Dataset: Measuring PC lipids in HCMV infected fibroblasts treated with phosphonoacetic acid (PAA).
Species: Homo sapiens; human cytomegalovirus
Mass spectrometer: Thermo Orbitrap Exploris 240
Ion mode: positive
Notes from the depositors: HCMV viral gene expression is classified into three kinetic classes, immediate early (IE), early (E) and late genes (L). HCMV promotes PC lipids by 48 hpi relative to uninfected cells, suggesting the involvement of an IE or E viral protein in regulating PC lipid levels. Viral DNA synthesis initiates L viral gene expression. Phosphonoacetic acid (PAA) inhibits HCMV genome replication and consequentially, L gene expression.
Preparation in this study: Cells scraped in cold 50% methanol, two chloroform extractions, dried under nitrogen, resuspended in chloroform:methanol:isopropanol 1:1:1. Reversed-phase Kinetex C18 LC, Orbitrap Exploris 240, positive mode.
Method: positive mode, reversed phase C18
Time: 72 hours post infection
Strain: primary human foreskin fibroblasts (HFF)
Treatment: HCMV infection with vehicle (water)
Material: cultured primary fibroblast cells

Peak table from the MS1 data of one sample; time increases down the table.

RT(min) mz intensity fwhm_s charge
4.52 313.0773 1.3e5 54 -
4.52 330.3366 1.2e5 19 -
4.52 314.1468 7.3e4 26 -
4.52 571.3587 6.7e4 13 -
4.55 228.2321 1.8e5 58 -
4.55 299.0793 1.4e5 41 -
4.55 341.1086 9.2e4 25 -
4.55 476.3215 7.0e4 34 -
4.55 496.4205 6.4e4 9 -
4.57 546.3553 5.7e5 14 1
4.57 298.0817 1.6e5 40 -
4.57 301.0585 1.1e5 44 -
4.57 283.0479 9.4e4 25 -
4.57 340.2928 8.6e4 13 -
4.57 319.2266 8.1e4 15 -
4.57 333.3345 6.9e4 30 -
4.59 848.5154 8.2e4 13 -
4.60 313.1434 2.1e5 40 -
4.60 394.3527 1.5e5 12 -
4.60 363.2894 1.2e5 14 -
4.60 784.2218 8.7e4 12 -
4.60 249.1849 6.7e4 35 -
4.62 339.2893 3.2e5 13 -
4.62 447.3467 1.1e5 18 -
4.62 760.4627 7.0e4 22 -
4.63 281.0510 5.0e5 46 -
4.63 518.3217 3.3e5 17 -
4.63 429.3185 2.1e5 10 -
4.63 491.3607 1.7e5 14 -
4.63 358.3679 1.3e5 14 -
4.63 377.3261 1.2e5 12 -
4.63 548.2720 1.0e5 14 -
4.63 399.2507 8.7e4 17 -
4.63 544.1372 7.4e4 24 -
4.63 430.8880 7.3e4 12 -
4.65 275.2580 1.9e5 11 -
4.65 269.0995 1.8e5 12 -
4.65 282.0505 1.0e5 19 -
4.65 654.2957 8.6e4 13 -
4.65 716.4369 8.5e4 26 -
